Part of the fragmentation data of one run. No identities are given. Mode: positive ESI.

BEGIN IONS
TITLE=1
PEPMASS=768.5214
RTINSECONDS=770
375.898 3
376.259 100
377.262 30
378.273 4
393.284 98
394.288 26
395.268 4
END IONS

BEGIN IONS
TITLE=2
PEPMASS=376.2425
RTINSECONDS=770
125.068 6
208.144 7
209.129 40
210.122 7
218.127 11
275.175 15
292.200 61
293.188 49
294.189 13
302.185 100
303.189 16
358.247 16
359.259 6
END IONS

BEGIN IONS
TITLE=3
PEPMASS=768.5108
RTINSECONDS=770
376.259 100
377.259 27
378.255 5
393.284 71
394.281 27
END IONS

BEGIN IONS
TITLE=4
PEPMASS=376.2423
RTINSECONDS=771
208.157 4
209.127 31
210.130 10
218.124 5
219.125 4
275.171 14
292.201 68
293.187 79
294.185 10
302.186 100
303.191 29
358.248 14
359.254 6
END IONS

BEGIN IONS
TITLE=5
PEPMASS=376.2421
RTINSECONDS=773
95.086 6
107.085 5
125.071 6
126.052 9
145.096 5
208.146 7
209.130 30
210.125 10
218.126 7
219.129 5
258.168 4
274.191 8
275.175 17
276.184 4
286.802 4
292.205 63
293.188 88
294.194 17
302.187 100
303.189 18
304.197 4
358.248 15
END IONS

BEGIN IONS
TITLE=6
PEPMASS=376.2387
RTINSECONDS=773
57.071 6
85.063 4
121.104 4
123.087 5
125.074 7
126.057 7
135.074 7
145.098 5
153.054 5
191.118 5
208.150 5
209.129 42
210.102 5
210.132 6
218.128 13
219.118 4
225.151 4
255.122 5
255.169 5
274.189 4
275.187 10
292.203 75
292.288 6
293.186 74
294.187 14
302.187 100
303.193 19
358.242 20
359.078 6
359.253 7
END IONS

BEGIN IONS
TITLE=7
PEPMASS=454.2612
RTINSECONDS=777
95.084 8
105.073 5
121.069 5
131.085 13
133.102 5
143.091 6
145.101 100
146.107 6
153.091 8
157.103 6
159.117 9
160.116 5
169.095 6
171.118 22
183.114 8
189.131 7
199.097 5
199.143 13
201.133 6
223.152 5
225.165 6
225.230 5
253.199 5
253.234 7
271.204 6
282.190 7
299.200 22
300.211 7
360.227 6
END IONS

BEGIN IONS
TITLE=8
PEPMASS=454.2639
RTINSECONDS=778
95.086 7
97.104 7
99.078 4
131.088 12
145.102 100
146.108 14
157.102 9
159.119 18
160.121 5
169.110 4
171.116 17
172.122 5
175.115 4
183.115 6
185.131 7
187.146 5
199.150 7
209.135 4
224.194 4
225.161 7
225.204 4
253.194 13
254.213 5
271.206 6
281.203 5
282.214 5
299.200 13
300.272 7
317.208 5
END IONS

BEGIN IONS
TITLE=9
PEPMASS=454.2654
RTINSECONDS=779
95.056 3
95.087 6
111.119 4
123.077 5
130.085 4
131.088 9
145.101 100
146.103 22
157.099 12
159.118 31
161.103 4
171.120 13
181.142 4
183.118 4
185.087 3
185.131 4
187.157 4
189.122 4
197.136 7
199.151 9
201.159 5
211.146 4
225.160 6
253.201 8
254.200 4
264.178 4
271.217 11
281.185 4
299.204 20
END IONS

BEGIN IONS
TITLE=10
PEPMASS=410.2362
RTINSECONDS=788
93.065 6
95.045 8
95.085 10
97.069 8
109.101 6
119.086 7
121.098 9
131.081 7
133.106 14
141.089 7
143.088 8
145.104 12
147.117 7
159.111 10
161.126 12
171.122 9
175.112 6
185.134 8
197.132 8
211.142 9
213.163 17
241.192 25
251.174 9
259.165 15
259.201 12
260.167 6
269.191 24
271.196 8
279.173 11
287.197 44
288.197 11
297.185 44
298.204 6
315.194 100
316.202 22
333.199 15
END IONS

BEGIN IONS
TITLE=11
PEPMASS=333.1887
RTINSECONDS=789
67.054 19
81.070 53
93.068 24
95.049 47
95.086 100
105.070 58
107.087 28
109.101 32
119.085 41
121.104 20
131.087 45
133.101 53
135.117 15
143.087 23
145.102 64
147.118 36
157.100 35
159.118 72
161.130 20
171.118 22
173.096 14
173.134 37
175.149 15
185.131 25
187.148 25
188.157 15
197.130 14
199.149 21
213.163 57
217.121 15
241.196 32
251.180 26
269.187 34
287.199 36
288.209 16
315.192 22
END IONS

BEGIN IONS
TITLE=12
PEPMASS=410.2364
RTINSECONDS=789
81.072 9
95.049 9
95.086 11
105.071 7
109.100 14
121.066 5
131.087 8
141.091 10
143.084 7
145.102 11
149.127 5
157.103 6
159.115 18
175.144 7
179.106 6
187.112 5
197.130 5
211.149 5
213.161 14
214.176 6
231.139 6
241.194 18
251.179 8
252.178 4
259.168 10
259.208 9
269.190 27
270.191 7
279.179 5
287.201 32
288.200 10
297.182 30
298.188 5
315.193 100
316.199 20
333.200 21
END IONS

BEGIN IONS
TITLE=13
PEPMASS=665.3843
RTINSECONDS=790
213.161 3
251.178 3
259.169 4
269.190 13
287.200 20
288.200 4
297.186 11
298.192 4
315.195 100
316.199 22
317.208 3
333.205 47
334.208 11
END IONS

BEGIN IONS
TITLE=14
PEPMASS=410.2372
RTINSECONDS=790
81.068 8
95.048 17
95.086 17
109.101 16
119.085 10
123.076 6
131.087 10
133.100 10
141.093 7
143.081 5
145.102 15
147.117 6
159.115 22
171.121 5
175.110 5
187.145 6
191.107 8
213.164 22
214.174 9
215.138 5
241.194 23
251.179 17
252.182 10
253.192 6
259.173 16
269.189 39
270.198 6
279.175 8
287.200 54
288.203 18
297.192 28
298.183 10
315.196 100
316.198 24
333.208 23
334.205 5
END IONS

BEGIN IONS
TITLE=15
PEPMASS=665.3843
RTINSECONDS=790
259.169 4
269.190 9
287.201 18
288.204 3
297.184 14
298.189 3
315.195 100
316.197 23
333.205 48
334.211 11
END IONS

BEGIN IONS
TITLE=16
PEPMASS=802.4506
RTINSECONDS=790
315.195 24
316.200 5
333.206 100
334.209 22
350.235 11
351.232 4
410.253 39
411.257 8
END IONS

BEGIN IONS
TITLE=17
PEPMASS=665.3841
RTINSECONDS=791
251.178 4
259.167 5
269.189 10
287.199 24
288.205 4
297.183 15
315.195 100
316.197 21
333.205 52
334.206 11
END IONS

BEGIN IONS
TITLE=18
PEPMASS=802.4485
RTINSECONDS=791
315.196 21
316.197 4
333.206 100
334.208 25
350.233 10
410.252 35
411.254 9
END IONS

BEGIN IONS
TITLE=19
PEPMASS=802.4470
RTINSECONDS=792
315.194 21
316.196 5
333.206 100
334.208 22
350.231 11
351.235 4
410.254 36
411.257 10
END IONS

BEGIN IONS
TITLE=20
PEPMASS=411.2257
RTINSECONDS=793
81.069 8
95.050 19
95.086 13
105.072 10
109.103 8
123.083 5
125.095 7
131.090 8
133.101 6
143.084 7
145.099 13
159.116 13
173.135 10
175.147 6
185.138 5
187.151 7
193.122 6
201.132 6
211.146 6
213.166 17
214.166 6
215.139 5
241.195 23
251.181 13
259.171 12
259.204 14
269.187 27
269.277 5
270.191 10
287.199 40
288.197 11
297.184 21
298.181 7
315.194 100
316.197 26
333.204 17
END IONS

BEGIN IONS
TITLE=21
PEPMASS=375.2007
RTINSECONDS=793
67.057 11
68.058 7
83.050 52
95.049 100
95.082 12
107.084 17
109.064 9
113.098 17
121.067 7
123.113 7
133.106 12
135.081 10
161.094 12
173.133 8
175.116 7
175.150 10
177.127 11
185.091 8
191.143 11
193.152 8
201.125 50
202.133 10
203.136 8
213.127 8
219.155 7
251.188 8
257.198 6
269.191 14
271.196 7
292.206 10
297.184 19
302.184 11
315.191 36
316.193 9
333.206 8
334.233 7
END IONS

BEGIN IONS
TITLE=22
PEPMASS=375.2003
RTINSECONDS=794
67.055 15
81.070 5
83.050 50
95.049 100
95.084 13
96.066 5
109.112 6
113.093 9
119.086 12
121.101 5
133.098 11
135.078 6
145.103 7
147.083 5
159.110 5
163.152 5
171.113 5
173.134 9
175.146 9
177.130 9
191.147 19
192.152 6
201.127 62
202.133 10
203.141 7
233.166 6
241.120 6
241.195 9
255.170 5
259.237 5
269.187 6
297.181 5
302.228 6
315.194 31
316.189 8
333.204 8
END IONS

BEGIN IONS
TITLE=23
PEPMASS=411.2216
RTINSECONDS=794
81.069 5
95.049 16
95.085 17
109.100 7
125.096 7
133.103 10
134.110 6
145.100 13
148.137 6
157.097 6
159.114 14
173.131 5
179.108 5
191.138 7
201.135 6
205.126 5
211.152 6
213.162 19
215.172 6
217.117 6
233.151 5
241.187 20
243.200 8
251.181 8
259.169 16
260.180 5
269.191 32
270.195 5
287.202 49
288.200 10
297.191 18
298.184 7
315.195 100
316.193 21
333.204 20
334.211 9
END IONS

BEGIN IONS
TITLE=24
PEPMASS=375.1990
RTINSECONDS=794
67.054 25
83.049 65
84.051 6
95.049 100
95.087 10
109.101 6
113.094 8
121.102 6
131.082 5
133.102 9
135.081 10
145.101 10
151.074 6
161.133 7
173.132 7
175.150 8
177.095 6
177.132 8
187.143 7
191.147 15
192.153 8
201.128 47
202.133 9
213.128 6
219.130 7
231.135 10
233.151 7
241.196 12
269.194 9
285.188 5
297.183 7
298.186 9
302.195 5
315.198 34
316.199 15
333.209 12
END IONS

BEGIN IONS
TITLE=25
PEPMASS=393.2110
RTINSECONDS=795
67.058 14
95.050 61
107.083 11
109.067 9
113.095 18
119.086 27
133.100 72
141.054 20
145.098 13
161.095 11
161.133 11
163.108 10
163.148 11
175.148 33
177.127 11
191.143 81
192.146 20
193.163 12
201.127 85
202.128 9
207.120 10
209.157 14
219.137 81
220.139 15
231.139 10
233.162 11
237.148 13
241.193 19
251.161 17
255.155 28
269.188 10
297.169 49
298.176 11
315.195 17
376.256 100
377.263 31
END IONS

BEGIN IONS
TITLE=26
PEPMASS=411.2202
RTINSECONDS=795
81.069 14
95.049 23
95.085 9
99.132 8
107.081 10
109.108 9
119.080 8
121.101 11
125.099 9
131.084 8
141.089 10
145.104 26
149.134 8
159.117 17
159.144 11
191.145 8
201.127 12
213.160 18
215.179 17
231.148 8
237.144 12
241.199 29
242.200 9
251.190 10
253.184 10
259.166 24
269.189 38
270.188 13
287.202 53
288.214 15
297.182 44
298.181 12
315.194 100
316.200 30
333.206 21
334.217 9
END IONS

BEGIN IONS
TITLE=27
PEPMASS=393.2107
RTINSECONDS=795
95.050 70
95.088 14
119.083 32
120.087 11
133.101 42
134.107 9
135.082 9
141.053 14
145.091 8
147.113 8
157.083 8
173.134 20
175.146 22
176.149 13
183.115 8
191.143 83
192.149 17
199.144 8
201.126 67
202.133 9
203.153 8
209.185 10
210.149 8
219.138 50
220.147 12
231.171 9
233.149 8
234.155 17
237.146 10
251.162 25
255.159 23
297.171 36
315.198 23
316.194 8
376.260 100
377.264 28
END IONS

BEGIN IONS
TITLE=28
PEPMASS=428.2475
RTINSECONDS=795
67.060 14
95.049 73
95.087 14
113.095 63
119.085 39
133.104 26
135.079 14
147.114 12
165.088 16
173.132 28
175.147 29
191.144 61
192.147 18
193.162 15
201.129 100
202.139 20
203.141 17
219.137 70
231.138 27
237.147 44
238.159 14
241.192 18
245.156 16
247.131 15
251.170 16
255.161 20
269.187 25
287.206 14
297.173 79
298.175 19
315.189 51
316.198 17
333.210 26
357.203 14
375.215 44
376.223 19
END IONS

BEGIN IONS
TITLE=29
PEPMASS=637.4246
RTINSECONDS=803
109.103 7
145.103 6
147.118 4
159.115 4
161.130 4
173.136 6
227.181 7
255.208 5
265.189 4
273.228 4
283.208 10
289.214 29
290.224 5
301.215 100
302.218 24
303.221 3
319.224 12
END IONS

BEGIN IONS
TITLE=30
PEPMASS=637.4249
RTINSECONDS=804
95.085 5
109.103 3
145.101 4
147.116 5
159.117 5
161.133 3
173.134 5
189.161 3
227.180 11
255.208 6
273.224 5
283.206 10
289.214 28
290.216 6
301.216 100
302.218 23
319.224 8
END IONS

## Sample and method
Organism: Diocirea microphylla
Acquired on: micrOTOF-Q II
Material: leaf extract
Setting: eremean
Phylogenetic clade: h3
Dataset: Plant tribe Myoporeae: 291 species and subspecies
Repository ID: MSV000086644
